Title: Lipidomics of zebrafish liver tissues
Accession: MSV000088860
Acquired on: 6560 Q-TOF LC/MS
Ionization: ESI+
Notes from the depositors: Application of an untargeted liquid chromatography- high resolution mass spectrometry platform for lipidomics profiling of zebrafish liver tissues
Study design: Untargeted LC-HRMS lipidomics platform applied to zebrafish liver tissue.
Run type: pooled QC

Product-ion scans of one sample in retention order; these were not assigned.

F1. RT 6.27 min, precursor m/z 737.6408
737.6344 4
614.1981 5
597.4830 13
489.0517 6
487.0879 10
455.1210 3
386.2768 5
281.0456 7
227.0857 8
184.0722 100

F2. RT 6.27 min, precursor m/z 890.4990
890.4939 10
833.5861 12
832.5809 100
830.5656 21
828.5761 6
809.4976 21
808.5474 20
808.4868 89
781.7066 2
772.1197 7
770.4717 10
767.1749 11
726.5479 8
725.5512 13
447.0894 7
184.0740 47
86.0939 13
74.0973 13

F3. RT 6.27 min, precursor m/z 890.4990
833.6050 3
832.5865 100
829.5639 3
828.5486 11
808.4861 32
505.0423 4
431.0943 11
184.0716 36
147.0639 12

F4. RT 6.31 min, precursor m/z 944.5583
889.5322 2
808.5756 7
781.5581 38
780.5524 100
721.4806 5
476.2523 4
86.0963 35

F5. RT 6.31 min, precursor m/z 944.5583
944.5626 35
911.4478 13
894.4999 14
882.4951 7
863.5688 17
862.5482 11
857.9319 6
844.5555 13
781.5709 5
780.5455 100
298.3443 9
146.9833 10

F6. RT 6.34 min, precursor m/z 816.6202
806.5594 7
776.5951 5
759.5793 13
758.8022 3
758.5677 100
742.5229 4
676.5349 7
675.5366 30
672.4999 5
655.0785 3
633.4821 4
504.1126 4
284.0294 4
251.1634 7
223.0891 4
221.0871 5
184.0741 13
119.0885 3

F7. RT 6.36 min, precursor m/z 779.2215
638.5184 100
637.5219 97
597.4922 48
576.5050 47
522.1343 29
448.1227 36
431.0827 40
385.3672 17
385.2728 21
374.0996 26
373.0976 60
372.1057 16
357.0650 43
301.0729 21
285.0515 38
284.0421 25
283.2636 21
201.1103 17

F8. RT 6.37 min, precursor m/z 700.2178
581.0967 19
492.0542 20
491.0539 82
489.0531 40
429.0870 20
417.0395 44
400.9846 20
355.0654 20
344.9944 21
311.1026 100
281.0546 22
264.2726 25
237.0802 18
221.0839 23
183.1030 22
115.0215 48
85.1026 22
75.0482 20

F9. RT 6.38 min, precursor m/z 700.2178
683.2214 7
594.0743 11
582.1022 13
581.1081 38
566.0672 7
565.0699 61
491.0588 57
413.3083 10
403.7761 6
401.9845 12
392.3630 15
359.0285 16
238.0822 14
237.0799 100
223.0837 13
221.0850 14
207.0712 16
85.1023 26

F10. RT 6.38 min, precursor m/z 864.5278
864.5262 100
808.4472 17
806.5667 76
656.1238 22
655.1314 23
519.1115 19
492.8123 18
429.0857 17
415.0597 22
401.0596 19
373.0803 24
355.0683 28
282.0501 17
267.0003 15
223.0646 21
221.0837 28
199.0968 21
102.0913 15

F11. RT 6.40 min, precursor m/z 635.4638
635.4686 100
579.3591 20
553.3855 8
471.2335 9
414.1638 9
351.2316 4
339.2779 38
338.2679 23
95.0828 22

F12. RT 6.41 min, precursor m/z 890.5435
833.5742 16
832.5700 52
831.5728 41
830.5569 24
808.5771 100
806.5710 24
771.4919 23
754.1510 14
746.4702 16
625.5001 19
578.0218 24
551.0236 16
485.1473 26
355.0662 17
281.0527 30
221.0836 33
86.0953 47
73.0459 34
